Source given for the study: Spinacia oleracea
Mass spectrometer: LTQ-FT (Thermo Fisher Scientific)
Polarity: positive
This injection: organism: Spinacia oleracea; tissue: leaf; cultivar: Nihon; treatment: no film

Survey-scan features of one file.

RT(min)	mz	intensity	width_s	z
48.85	425.261	7.9e3	20	-
48.85	394.886	7.6e3	24	-
48.88	522.356	7.2e3	18	-
48.91	541.282	1.7e4	41	-
48.91	614.265	1.1e4	18	-
48.95	691.072	1.3e4	14	-
48.95	1382.087	7.3e3	16	-
48.98	309.998	1.8e4	16	-
48.98	614.279	1.2e4	20	-
48.98	921.413	8.5e3	34	-
49.01	236.184	1.8e4	24	-
49.05	789.783	9.6e3	20	-
49.08	789.795	9.0e3	14	-
49.08	394.903	7.8e3	14	-
49.08	425.280	7.3e3	12	-
49.11	552.853	1.0e4	20	-
49.18	614.265	1.1e4	8	-
49.18	1105.669	1.0e4	21	-
49.18	789.761	9.7e3	61	-
49.21	497.344	1.5e4	57	-
49.24	502.597	8.4e3	29	-
49.24	425.276	8.0e3	35	-
49.28	309.998	2.3e4	30	-
49.28	350.117	1.7e4	107	-
49.28	691.062	1.3e4	10	-
49.28	789.778	1.1e4	18	-
49.31	817.515	7.3e3	16	-
49.34	236.184	1.7e4	12	-
49.37	324.290	2.3e4	12	1
49.40	691.053	1.3e4	32	-
49.40	460.708	7.2e3	28	-
49.44	614.262	9.4e3	12	-
49.51	236.184	1.6e4	16	-
49.54	308.001	2.0e4	22	-
49.54	1066.237	8.7e3	14	3
49.54	691.079	7.7e3	14	-
49.61	691.065	1.2e4	10	-
49.61	614.283	1.1e4	10	-
49.61	552.858	9.4e3	26	-
49.61	502.600	7.2e3	36	-
49.67	600.414	7.1e3	30	-
49.71	691.035	1.3e4	8	-
49.71	789.751	1.0e4	8	-
49.71	614.252	9.0e3	8	-
49.71	552.826	8.3e3	30	-
49.74	615.406	2.3e4	30	1
49.74	614.261	1.3e4	8	-
49.74	552.837	1.0e4	14	-
49.74	463.132	9.2e3	10	-
49.74	394.885	7.9e3	14	-
49.74	746.572	7.7e3	215	-
49.74	460.697	7.4e3	24	-
49.74	617.421	7.3e3	22	1
49.77	599.411	1.4e4	30	-
49.77	541.282	1.4e4	73	-
49.77	691.063	1.1e4	14	-
49.77	789.783	9.7e3	8	-
49.81	236.184	1.8e4	14	-
49.84	381.036	7.1e3	8	-
49.88	614.285	1.1e4	12	-
49.88	691.072	8.7e3	8	-
49.91	1105.666	1.4e4	18	-
49.98	552.845	1.1e4	28	-
49.98	394.892	8.1e3	18	-
49.98	1382.054	8.0e3	20	-
49.98	921.396	7.9e3	34	-
49.98	460.706	7.4e3	16	-
50.01	691.044	1.2e4	26	-
50.01	502.588	7.7e3	22	-
50.04	338.342	2.5e4	12	-
50.08	691.052	1.3e4	30	-
50.08	311.995	7.6e3	16	-
50.14	394.887	8.1e3	10	-
50.21	309.998	2.1e4	38	-
50.27	425.267	7.8e3	19	-
50.34	1083.690	1.5e4	390	-
50.34	541.614	8.1e3	8	-
50.37	236.184	2.0e4	13	1
50.37	1218.780	8.4e3	208	-
50.43	691.035	1.4e4	33	-
50.43	789.750	1.2e4	31	-
50.43	394.885	8.7e3	11	-
50.43	502.578	8.7e3	17	-
50.47	614.257	1.4e4	37	-
50.47	552.833	1.0e4	6	-
50.47	552.850	8.1e3	29	-
50.47	741.528	7.1e3	83	-
50.50	469.355	9.1e3	35	-
50.50	899.792	7.9e3	64	-
50.53	614.280	1.4e4	17	-
50.53	691.062	1.4e4	19	-
50.53	789.783	1.1e4	17	-
50.53	394.899	1.0e4	19	-
50.53	502.599	9.2e3	37	-
50.53	425.276	8.8e3	19	-
50.53	460.716	8.1e3	25	-
50.53	311.995	7.9e3	11	-
50.53	381.036	7.9e3	154	-
50.56	236.184	2.4e4	21	-
50.56	740.525	1.4e4	148	-
